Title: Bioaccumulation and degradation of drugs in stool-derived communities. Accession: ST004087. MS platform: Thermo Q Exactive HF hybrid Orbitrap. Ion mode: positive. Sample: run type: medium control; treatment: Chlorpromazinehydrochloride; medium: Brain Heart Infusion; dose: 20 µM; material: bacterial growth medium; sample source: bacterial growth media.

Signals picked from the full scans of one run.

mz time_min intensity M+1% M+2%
174.076 1.57 3.6e5 - -
101.108 1.58 1.1e6 - -
89.116 1.58 9.2e5 - -
94.065 1.59 4.7e6 - -
197.173 1.59 2.4e6 - -
121.076 1.59 2.1e6 - -
237.160 1.59 1.9e6 - -
98.097 1.59 1.3e6 - -
144.102 1.59 1.0e6 - -
138.091 1.59 9.8e5 - -
225.123 1.59 8.7e5 - -
273.123 1.59 5.5e5 - -
235.108 1.59 4.6e5 - -
224.996 1.59 4.4e5 - -
256.118 1.59 3.9e5 - -
79.035 1.59 3.8e5 - -
81.017 1.60 3.2e6 - -
136.055 1.60 1.9e6 - -
380.150 1.60 1.7e6 14 -
136.090 1.60 1.3e6 - -
259.144 1.60 9.0e5 - -
130.123 1.60 8.7e5 - -
361.173 1.60 7.2e5 - -
88.076 1.60 6.8e5 - -
323.124 1.60 4.0e5 - -
310.176 1.60 3.8e5 - -
202.144 1.60 3.4e5 - -
234.134 1.60 3.3e5 - -
148.097 1.60 4.1e6 9 -
141.102 1.60 2.5e6 14 -
211.108 1.60 2.2e6 - -
313.144 1.61 1.2e6 - -
257.128 1.61 1.1e6 - -
185.092 1.61 5.5e5 - -
224.012 1.61 5.3e5 - -
396.199 1.61 3.9e5 - -
140.082 1.62 2.2e6 - -
195.149 1.62 1.7e6 - -
315.145 1.62 1.4e6 - -
623.340 1.62 9.7e5 29 -
204.087 1.62 5.8e5 - -
230.140 1.62 5.4e5 - -
350.169 1.62 4.1e5 - -
449.276 1.62 3.8e5 - -
215.995 1.62 3.7e5 - -
192.149 1.62 3.7e5 - -
417.096 1.62 7.3e5 - -
228.134 1.62 6.4e5 - -
103.055 1.62 5.8e5 - -
423.132 1.62 3.7e5 - -
645.321 1.62 3.5e5 - -
463.241 1.63 2.4e6 25 -
329.190 1.63 1.7e6 21 -
209.128 1.63 1.1e6 - -
232.145 1.63 9.4e5 - -
345.213 1.63 4.9e5 - -
236.164 1.63 4.7e5 - -
383.167 1.63 4.6e5 - -
250.129 1.63 4.3e5 - -
432.108 1.63 4.0e5 - -
165.102 1.64 1.7e6 - -
197.128 1.64 1.5e6 - -
570.314 1.64 1.5e6 39 -
277.013 1.64 1.3e6 - -
338.080 1.64 1.1e6 - -
374.174 1.64 8.6e5 22 -
343.059 1.64 8.4e5 27 -
364.223 1.64 8.3e5 - -
439.255 1.64 7.8e5 - -
60.783 1.64 7.5e5 - -
275.160 1.64 7.5e5 - -
235.987 1.64 7.0e5 - -
149.023 1.64 6.9e5 - -
60.784 1.64 6.1e5 - -
188.165 1.64 5.3e5 - -
316.150 1.64 5.0e5 - -
379.107 1.64 4.1e5 - -
592.295 1.64 4.1e5 - -
279.159 1.64 3.9e5 - -
331.224 1.64 3.9e5 - -
328.915 1.64 3.8e5 - -
168.102 1.64 3.3e5 - -
222.112 1.64 4.7e6 - -
195.113 1.64 2.3e6 9 -
212.128 1.64 1.2e6 - -
119.035 1.64 1.2e6 - -
113.108 1.64 1.0e6 - -
284.160 1.64 8.9e5 - -
376.187 1.64 7.3e5 - -
136.508 1.64 6.9e5 - -
321.148 1.64 6.9e5 - -
135.618 1.64 6.7e5 - -
117.066 1.64 6.0e5 - -
302.171 1.64 5.9e5 - -
287.070 1.64 5.4e5 - -
384.085 1.64 5.4e5 - -
166.072 1.64 5.0e5 - -
182.118 1.64 3.7e5 - -
315.170 1.64 3.6e5 - -
781.305 1.64 3.5e5 - -
146.096 1.64 3.4e5 - -
428.214 1.65 1.2e6 28 -
227.150 1.65 1.2e6 - -
507.243 1.65 1.2e6 - -
271.166 1.65 8.0e5 - -
158.092 1.65 6.0e5 - -
539.180 1.65 5.7e5 44 -
536.308 1.65 5.2e5 - -
538.324 1.65 5.0e5 - -
461.207 1.65 4.7e5 - -
244.131 1.65 4.5e5 - -
139.963 1.65 3.6e5 - -
207.113 1.65 3.3e5 - -
354.134 1.66 3.5e6 14 -
169.061 1.66 2.3e6 - -
171.113 1.66 7.6e5 - -
360.213 1.66 7.5e5 - -
115.087 1.66 6.2e5 - -
265.117 1.66 6.0e5 - -
116.107 1.66 5.4e5 - -
187.091 1.66 4.5e5 - -
450.198 1.66 3.7e5 - -
74.097 1.66 3.2e6 - -
267.170 1.66 8.9e5 - -
340.169 1.66 8.5e5 - -
285.144 1.66 8.0e5 - -
155.118 1.66 7.0e5 - -
541.123 1.66 6.6e5 - -
189.113 1.66 5.7e5 - -
216.102 1.66 5.5e5 - -
244.118 1.66 3.9e5 - -
352.173 1.66 3.5e5 - -
84.081 1.67 3.5e6 - -
97.076 1.67 3.4e6 - -
379.172 1.67 3.1e6 - -
155.082 1.67 2.7e6 - -
229.118 1.67 2.3e6 12 9
258.135 1.67 1.9e6 - -
211.144 1.67 1.3e6 - -
345.002 1.67 1.2e6 - -
128.082 1.67 1.1e6 - -
179.118 1.67 1.0e6 - -
217.118 1.67 9.6e5 - -
223.116 1.67 7.2e5 - -
241.062 1.67 7.1e5 - -
457.266 1.67 6.9e5 - -
281.033 1.67 6.3e5 - -
175.119 1.67 5.5e5 - -
185.128 1.67 4.8e5 - -
188.092 1.67 4.3e5 - -
176.107 1.67 4.2e5 - -
211.090 1.67 4.0e5 - -
147.113 1.67 3.6e5 - -
184.144 1.67 3.4e5 - -
340.187 1.67 3.3e5 - -
159.028 1.68 3.6e6 - -
415.198 1.68 5.1e5 - -
99.056 1.68 5.1e5 - -
79.019 1.68 5.0e5 - -
377.100 1.68 4.3e5 - -
96.045 1.68 4.0e5 - -
247.075 1.68 3.4e5 - -
273.084 1.68 4.0e6 13 -
295.066 1.68 8.9e5 - -
175.002 1.68 8.1e5 - -
260.186 1.68 4.6e5 - -
194.081 1.68 4.2e5 - -
278.114 1.69 3.3e6 14 -
81.017 1.69 3.1e6 - -
111.056 1.69 3.1e6 - -
113.035 1.69 2.2e6 - -
213.123 1.69 1.5e6 21 -
245.077 1.69 1.1e6 - -
277.997 1.69 7.2e5 - -
340.023 1.69 5.8e5 - -
221.128 1.69 5.4e5 - -
253.155 1.69 4.5e5 - -
301.155 1.69 4.4e5 - -
119.016 1.69 4.3e5 - -
355.118 1.69 4.1e5 - -
435.035 1.69 3.6e5 - -
165.079 1.69 3.5e5 - -
322.126 1.69 3.2e5 - -
110.020 1.70 3.8e6 - -
146.071 1.70 2.9e6 - -
120.056 1.70 2.8e6 - -
138.043 1.70 2.7e6 - -
102.103 1.70 2.7e6 - -
118.123 1.70 1.5e6 - -
236.971 1.70 1.2e6 - -
486.177 1.70 9.5e5 - -
170.092 1.70 9.0e5 - -
210.058 1.70 3.8e5 - -
80.050 1.70 3.7e5 - -
210.135 1.70 3.4e5 - -
130.050 1.70 3.4e5 - -
510.231 1.70 3.3e5 - -
60.045 1.70 4.9e6 - -
74.097 1.70 3.6e6 - -
144.081 1.70 2.2e6 - -
